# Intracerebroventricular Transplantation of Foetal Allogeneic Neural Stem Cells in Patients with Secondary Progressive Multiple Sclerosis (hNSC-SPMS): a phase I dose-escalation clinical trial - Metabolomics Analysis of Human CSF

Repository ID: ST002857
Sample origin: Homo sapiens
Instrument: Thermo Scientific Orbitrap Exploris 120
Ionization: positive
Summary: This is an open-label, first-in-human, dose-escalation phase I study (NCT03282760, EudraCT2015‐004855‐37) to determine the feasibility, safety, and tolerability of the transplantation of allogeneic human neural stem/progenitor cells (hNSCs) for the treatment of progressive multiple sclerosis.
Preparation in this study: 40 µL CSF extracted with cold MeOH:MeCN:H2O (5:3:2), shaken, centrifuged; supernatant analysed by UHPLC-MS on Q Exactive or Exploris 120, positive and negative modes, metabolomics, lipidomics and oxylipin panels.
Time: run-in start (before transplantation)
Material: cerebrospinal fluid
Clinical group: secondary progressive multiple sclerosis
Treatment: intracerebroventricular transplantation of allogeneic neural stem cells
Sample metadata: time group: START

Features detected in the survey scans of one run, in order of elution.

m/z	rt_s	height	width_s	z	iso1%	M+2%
127.972	3	4.7e4	4	-	-	-
195.993	4	3.0e5	9	-	-	-
172.977	4	2.8e5	34	-	-	-
180.990	4	2.6e5	5	-	-	-
305.899	4	1.3e5	4	-	-	-
328.915	4	9.3e4	4	-	-	-
110.519	4	9.2e4	6	-	-	-
296.038	4	8.3e4	6	2	35	-
119.030	4	7.6e4	5	-	-	-
318.887	4	6.3e4	6	-	-	-
89.011	4	6.0e4	4	-	-	-
77.500	4	4.9e4	3	-	-	-
117.530	4	4.9e4	7	-	-	-
264.873	4	4.7e4	3	-	-	-
87.506	4	4.7e4	4	-	-	-
160.970	4	4.5e4	5	-	-	-
277.860	4	4.3e4	4	-	-	-
90.007	4	3.0e5	6	-	-	-
167.999	4	2.4e5	6	-	-	-
448.291	4	2.2e5	5	1	27	-
102.128	4	1.6e5	10	-	-	-
181.988	4	8.9e4	7	-	-	-
152.995	4	8.8e4	7	-	-	-
177.980	4	4.6e4	4	-	-	-
125.530	4	4.0e4	7	-	-	-
111.969	4	1.9e5	7	-	-	-
105.520	4	1.7e5	5	-	-	-
107.020	4	1.3e5	5	-	-	-
157.974	4	8.8e4	6	-	-	-
86.006	4	8.0e4	4	-	-	-
125.964	4	6.7e4	5	-	-	-
333.047	4	5.6e4	5	-	-	-
107.518	4	4.3e4	10	-	-	-
224.465	4	4.1e4	2	-	-	-
90.005	5	1.4e5	4	-	-	-
155.975	5	6.3e4	10	-	-	-
112.528	5	4.1e5	6	-	-	-
142.962	5	1.2e5	8	-	-	-
170.488	5	1.1e5	5	-	-	-
249.957	5	5.7e4	6	-	-	-
114.967	5	7.6e4	7	-	-	-
235.960	5	6.1e4	5	-	-	-
259.029	5	4.7e4	7	-	-	-
234.947	5	4.4e4	4	-	-	-
143.959	6	1.1e5	29	-	-	-
112.520	6	6.1e4	2	-	-	-
448.117	7	4.0e4	28	-	-	-
467.801	7	8.2e4	31	1	23	-
79.498	9	4.3e4	9	-	-	-
110.522	10	1.7e5	8	-	-	-
112.520	10	6.9e4	13	-	-	-
90.055	10	5.1e4	5	-	-	-
485.812	11	9.0e4	31	-	-	-
101.012	11	7.8e4	3	-	-	-
174.957	14	4.3e4	31	-	-	-
120.027	16	4.1e4	17	-	-	-
101.012	16	6.6e4	4	-	-	-
88.503	17	5.0e4	9	-	-	-
275.889	18	1.4e5	24	-	-	-
110.522	18	1.1e5	4	-	-	-
183.988	18	4.6e4	8	-	-	-
266.884	20	9.9e4	25	-	-	-
101.012	20	7.1e4	3	-	-	-
255.376	20	9.5e4	26	-	-	-
90.507	21	6.3e5	17	-	-	-
110.522	21	1.0e5	1	-	-	-
291.378	23	4.1e4	18	-	-	-
149.956	23	2.9e5	24	-	-	-
303.884	23	2.2e5	25	-	-	-
110.522	24	8.5e4	4	-	-	-
101.012	24	5.7e4	1	-	-	-
112.520	24	5.5e4	7	-	-	-
217.003	24	4.8e4	23	-	-	-
292.376	25	1.3e5	28	-	-	-
259.402	25	5.2e4	23	-	-	-
183.988	25	4.5e4	2	-	-	-
99.014	26	2.6e5	1	-	-	-
99.014	26	2.8e5	6	-	-	-
204.967	27	1.1e5	25	-	-	-
101.012	27	6.5e4	2	-	-	-
174.977	28	4.2e4	21	-	-	-
148.977	28	4.2e5	25	-	-	-
101.012	29	7.2e4	8	-	-	-
236.939	29	7.9e4	24	-	-	-
112.520	30	5.6e4	5	-	-	-
110.522	31	8.2e4	2	-	-	-
254.949	31	4.6e4	23	-	-	-
117.935	31	4.2e4	13	-	-	-
258.887	31	4.9e4	23	-	-	-
187.960	32	4.9e4	24	-	-	-
148.958	32	4.5e4	14	-	-	-
110.522	33	8.3e4	3	-	-	-
99.014	33	2.3e5	1	-	-	-
163.940	33	4.5e4	18	-	-	-
112.520	33	4.0e4	3	-	-	-
99.014	34	2.2e5	1	-	-	-
103.053	35	3.7e5	1	-	-	-
98.035	35	3.1e5	2	-	-	-
102.034	35	5.2e5	2	-	-	-
233.618	35	2.4e5	2	-	-	-
91.028	35	2.3e5	2	-	-	-
243.054	35	2.2e5	3	-	-	-
104.542	35	1.0e5	1	-	-	-
216.951	35	9.7e4	2	-	-	-
272.572	35	7.5e4	2	-	-	-
97.552	36	3.4e5	2	-	-	-
119.086	36	3.1e5	3	-	-	-
239.967	36	2.9e5	2	-	-	-
92.540	36	2.8e5	2	-	-	-
284.080	36	2.4e5	2	2	29	-
220.981	36	2.2e5	2	-	-	-
165.051	36	2.1e5	2	-	-	-
140.526	36	1.9e5	2	-	-	-
122.537	36	1.3e5	2	-	-	-
243.554	36	1.3e5	2	-	-	-
286.019	36	1.2e5	2	-	-	-
285.023	36	1.1e5	2	-	-	-
104.053	36	9.3e4	2	-	-	-
140.056	36	9.1e4	2	-	-	-
95.543	36	8.9e4	2	-	-	-
269.011	36	8.3e4	2	-	-	-
65.011	36	6.8e4	2	-	-	-
299.964	36	5.7e4	2	-	-	-
124.041	36	7.6e5	1	-	-	-
79.018	36	7.3e5	2	-	-	-
103.552	36	7.2e5	2	-	-	-
103.053	36	7.0e5	2	-	-	-
139.527	36	6.7e5	2	-	-	-
168.051	36	5.5e5	2	-	-	-
103.055	36	5.4e5	2	-	-	-
103.543	36	4.8e5	2	-	-	-
82.039	36	4.7e5	2	-	-	-
97.053	36	3.6e5	2	-	-	-
218.157	36	3.3e5	2	-	-	-
119.014	36	3.1e5	2	-	-	-
118.035	36	3.1e5	2	-	-	-
156.014	36	2.7e5	2	-	-	-
156.051	36	2.5e5	2	-	-	-
80.532	36	2.3e5	2	-	-	-
99.531	36	2.2e5	2	-	-	-
143.997	36	2.0e5	2	-	-	-
109.561	36	1.9e5	2	-	-	-
92.541	36	1.9e5	2	-	-	-
239.237	36	1.8e5	2	-	-	-
281.062	36	1.8e5	2	2	46	-
103.051	36	1.8e5	2	-	-	-
425.953	36	1.6e5	2	-	-	-
221.618	36	1.2e5	1	-	-	-
273.950	36	1.1e5	2	-	-	-
285.079	36	1.1e5	2	-	-	-
110.542	36	1.1e5	2	-	-	-
471.208	36	1.0e5	2	-	-	-
383.929	36	6.6e4	2	-	-	-
99.034	36	6.4e4	2	-	-	-
244.947	36	7.2e5	2	1	19	16
75.032	36	4.6e5	2	-	-	-
167.013	36	3.9e5	2	-	-	-
95.546	36	3.9e5	2	-	-	-
147.025	36	3.6e5	2	-	-	-
127.039	36	3.5e5	2	-	-	-
255.939	36	3.5e5	2	-	-	-
280.063	36	3.3e5	2	2	56	-
309.975	36	3.0e5	2	-	-	-
400.939	36	2.4e5	2	-	-	-
182.963	36	2.2e5	2	-	-	-
90.045	36	2.1e5	1	-	-	-
242.995	36	2.0e5	2	-	-	-
231.035	36	1.8e5	2	-	-	-
78.037	36	1.8e5	2	-	-	-
114.972	36	1.7e5	2	-	-	-
164.067	36	1.7e5	2	-	-	-
401.940	36	1.6e5	2	-	-	-
262.006	36	1.6e5	2	-	-	-
130.522	36	1.5e5	2	-	-	-
142.035	36	1.4e5	2	-	-	-
257.977	36	1.4e5	2	-	-	-
337.970	36	1.3e5	2	-	-	-
113.040	36	1.3e5	2	-	-	-
87.534	36	1.2e5	2	-	-	-
192.062	36	1.2e5	1	-	-	-
310.975	36	1.1e5	2	-	-	-
260.010	36	1.1e5	2	-	-	-
270.946	36	1.1e5	2	-	-	-
288.023	36	8.6e4	2	-	-	-
283.026	36	8.5e4	2	-	-	-
72.530	36	8.4e4	2	-	-	-
177.051	36	8.4e4	2	-	-	-
69.032	36	7.9e4	2	-	-	-
68.982	36	5.8e4	2	-	-	-
118.086	36	5.9e5	2	-	-	-
261.005	36	4.9e5	2	-	-	-
284.021	36	4.8e5	2	-	-	-
200.973	36	4.2e5	2	-	-	-
108.073	36	3.6e5	1	-	-	-
103.548	36	3.1e5	2	-	-	-
244.998	36	2.8e5	2	1	27	-
80.034	36	2.8e5	2	-	-	-
93.039	36	2.6e5	2	-	-	-
242.623	36	2.4e5	2	2	43	-
318.071	36	2.0e5	1	-	-	-
144.982	36	1.6e5	2	-	-	-
286.026	36	1.6e5	2	-	-	-
103.561	36	1.5e5	2	-	-	-
76.039	36	1.5e5	2	-	-	-
270.031	36	1.4e5	2	-	-	-
287.959	36	1.3e5	2	-	-	-
174.025	36	1.3e5	2	-	-	-
161.030	36	1.2e5	2	-	-	-
114.559	36	1.2e5	2	-	-	-
206.649	36	1.2e5	2	-	-	-
407.102	36	1.1e5	1	3	72	-
276.948	36	9.5e4	2	-	-	-
184.961	36	9.0e4	2	-	-	-
159.962	36	8.8e4	2	-	-	-
296.966	36	8.8e4	2	-	-	-
244.052	36	6.3e4	2	-	-	-
155.107	36	5.5e4	2	-	-	-
286.958	37	3.5e5	2	-	-	-
121.065	37	3.3e5	2	-	-	-
423.955	37	3.3e5	2	-	-	-
366.100	37	2.9e5	1	-	-	-
317.072	37	2.7e5	3	2	54	-
250.960	37	2.4e5	3	-	-	-
107.040	37	2.2e5	2	-	-	-
424.956	37	2.1e5	2	-	-	-
245.995	37	1.8e5	2	-	-	-
282.031	37	1.6e5	2	-	-	-
249.926	37	1.5e5	1	-	-	-
288.956	37	1.5e5	2	-	-	-
304.969	37	1.4e5	2	-	-	-
128.520	37	1.4e5	2	-	-	-
144.066	37	1.3e5	2	-	-	-
311.972	37	1.3e5	2	-	-	-
73.028	37	1.2e5	2	-	-	-
218.658	37	1.2e5	2	-	-	-
202.971	37	1.1e5	2	-	-	-
239.016	37	1.1e5	2	-	-	-
116.587	37	1.0e5	2	-	-	-
112.056	37	1.0e5	2	-	-	-
385.876	37	9.9e4	2	-	-	-
366.434	37	8.8e4	1	-	-	-
382.929	37	8.7e4	2	-	-	-
225.060	37	8.1e4	2	-	-	-
227.983	37	5.0e4	22	-	-	-
325.089	37	2.8e5	1	-	-	-
130.086	37	2.4e5	2	-	-	-
219.984	37	2.4e5	2	-	-	-
103.039	37	1.7e5	2	-	-	-
133.097	37	1.7e5	2	-	-	-
140.028	37	1.4e5	1	-	-	-
355.980	37	1.3e5	2	-	-	-
156.077	37	5.0e5	3	-	-	-
291.976	37	5.5e5	1	1	18	-
404.923	37	4.5e5	1	-	-	-
472.910	37	4.1e5	1	-	-	-
250.950	37	3.9e5	1	-	-	-
177.996	37	2.9e5	2	-	-	-
426.917	37	2.3e5	1	-	-	-
358.930	37	1.9e5	1	-	-	-
474.908	37	1.2e5	1	-	-	-
253.910	37	9.1e4	1	-	-	-
174.029	37	9.0e4	1	-	-	-
373.044	37	7.8e4	1	-	-	-
140.068	38	6.9e5	2	-	-	-
646.876	38	2.7e5	2	2	57	-
863.838	38	1.7e5	2	-	-	-
494.905	38	1.4e5	1	-	-	-
874.836	38	1.3e5	1	-	-	-
931.826	38	1.3e5	2	-	-	-
562.892	38	1.1e5	1	-	-	-
841.844	38	6.5e4	2	-	-	-
714.863	38	6.2e5	1	2	63	-
782.850	38	6.0e5	2	2	54	-
918.825	38	3.8e5	1	1	77	-
817.345	38	3.7e5	1	1	24	-
749.358	38	3.2e5	1	1	34	-
298.187	38	3.0e5	2	-	-	-
681.370	38	2.4e5	1	-	-	-
728.861	38	2.2e5	2	-	-	-
953.320	38	2.1e5	1	-	-	-
288.918	38	1.8e5	2	-	-	-
704.367	38	1.4e5	1	-	-	-
156.042	38	1.4e5	2	-	-	-
908.330	38	1.3e5	1	-	-	-
738.860	38	1.1e5	2	-	-	-
185.115	38	8.6e4	1	-	-	-
658.374	38	6.2e5	2	-	-	-
850.838	38	5.1e5	2	2	73	-
624.380	38	3.4e5	1	2	74	-
635.147	38	2.9e5	4	1	53	-
665.860	38	2.5e5	1	-	-	-
885.332	38	2.3e5	1	-	-	-
424.895	38	2.2e5	2	-	-	-
764.832	38	1.8e5	1	-	-	-
463.027	38	1.7e5	2	-	-	-
790.838	38	1.6e5	1	-	-	-
858.826	38	1.3e5	1	-	-	-
920.327	38	9.8e4	1	-	-	-
325.235	38	8.2e4	1	-	-	-
907.328	39	7.4e5	1	2	147	-
862.336	39	7.1e5	1	2	83	-
828.343	39	6.7e5	1	2	100	-
941.322	39	6.0e5	1	2	71	-
896.330	39	5.5e5	1	2	73	-
601.384	39	5.4e5	1	2	42	-
733.848	39	4.4e5	1	-	-	-
767.841	39	4.3e5	1	-	-	-
699.854	39	4.0e5	1	-	-	-
930.324	39	4.0e5	1	2	119	-
801.835	39	3.8e5	1	1	39	-
589.886	39	3.3e5	2	-	-	-
869.822	39	3.2e5	1	-	-	-
964.318	39	3.1e5	2	2	76	-
169.095	39	3.0e5	2	-	-	-
288.922	39	2.8e5	1	-	-	-
492.883	39	2.6e5	1	-	-	-
220.934	39	2.1e5	2	-	-	-
321.240	39	1.9e5	4	-	-	-
531.014	39	1.7e5	2	-	-	-
696.845	39	1.7e5	1	-	-	-
677.359	39	1.6e5	1	-	-	-
756.843	39	1.5e5	1	-	-	-
832.819	39	1.5e5	1	-	-	-
599.002	39	1.3e5	1	-	-	-
209.078	39	1.2e5	3	-	-	-
319.224	39	1.1e5	2	-	-	-
187.058	39	8.7e4	1	-	-	-
413.091	39	6.7e4	2	-	-	-
310.913	39	7.5e5	1	-	-	-
880.819	39	7.2e5	1	-	-	-
642.863	39	7.0e5	1	-	-	-
650.850	39	6.7e5	1	-	-	-
718.838	39	6.6e5	1	-	-	-
786.825	39	6.2e5	1	-	-	-
914.813	39	6.1e5	1	-	-	-
270.978	39	4.7e5	2	-	-	-
174.938	39	4.6e5	1	-	-	-
854.812	39	3.9e5	1	-	-	-
293.209	39	3.9e5	4	-	-	-
327.052	39	3.6e5	2	-	-	-
903.816	39	3.6e5	1	-	-	-
106.951	39	3.6e5	1	-	-	-
948.806	39	3.5e5	1	-	-	-
411.094	39	3.5e5	4	-	-	-
779.340	39	2.8e5	1	-	-	-
881.321	39	2.4e5	1	-	-	-
381.298	39	2.3e5	4	-	-	-
259.064	39	2.3e5	2	-	-	-
146.165	39	2.1e5	3	-	-	-
560.869	39	2.1e5	1	-	-	-
631.866	39	2.0e5	1	-	-	-
567.390	39	1.9e5	1	-	-	-
195.063	39	1.8e5	2	-	-	-
575.106	39	1.8e5	3	-	-	-
847.327	39	1.7e5	1	-	-	-
395.039	39	1.5e5	1	-	-	-
406.953	39	1.4e5	1	-	-	-
291.193	39	1.3e5	4	-	-	-
161.128	39	1.1e5	1	-	-	-
135.003	39	7.1e5	2	-	-	-
365.194	39	3.6e5	4	-	-	-
244.924	39	3.0e5	1	-	-	-
707.169	39	2.4e5	4	-	-	-
178.059	39	2.3e5	2	-	-	-
337.075	39	1.8e5	4	-	-	-
203.223	39	1.7e5	4	-	-	-
200.041	39	4.1e5	1	-	-	-
441.189	39	2.9e5	4	-	-	-
287.070	39	2.4e5	1	-	-	-
183.110	39	1.4e5	2	-	-	-
467.102	39	1.2e5	3	-	-	-
714.672	40	6.3e5	1	-	-	-
150.932	40	6.1e5	1	-	-	-
656.713	40	5.7e5	1	-	-	-
234.894	40	5.4e5	2	-	-	-
278.875	40	4.4e5	1	-	-	-
418.799	40	3.7e5	1	-	-	-
512.707	40	7.0e5	1	-	-	-
454.748	40	6.7e5	1	-	-	-
694.615	40	6.2e5	1	-	-	-
692.618	40	6.0e5	1	-	-	-
752.574	40	5.5e5	1	-	-	-
750.576	40	4.7e5	1	-	-	-
754.571	40	4.6e5	1	-	-	-
348.814	40	3.8e5	1	-	-	-
812.529	40	3.3e5	1	-	-	-
464.731	40	3.0e5	1	-	-	-
808.535	40	2.2e5	1	-	-	-
514.704	40	2.1e5	1	-	-	-
870.488	40	2.0e5	1	-	-	-
756.568	40	1.7e5	1	-	-	-
522.690	40	1.6e5	1	-	-	-
564.675	40	7.4e5	1	-	-	-
340.782	40	7.0e5	1	-	-	-
682.589	40	6.7e5	1	-	-	-
742.545	40	6.7e5	1	-	-	-
686.583	40	6.3e5	1	-	-	-
744.542	40	6.1e5	1	-	-	-
98.919	40	6.0e5	2	-	-	-
328.802	40	5.3e5	1	-	-	-
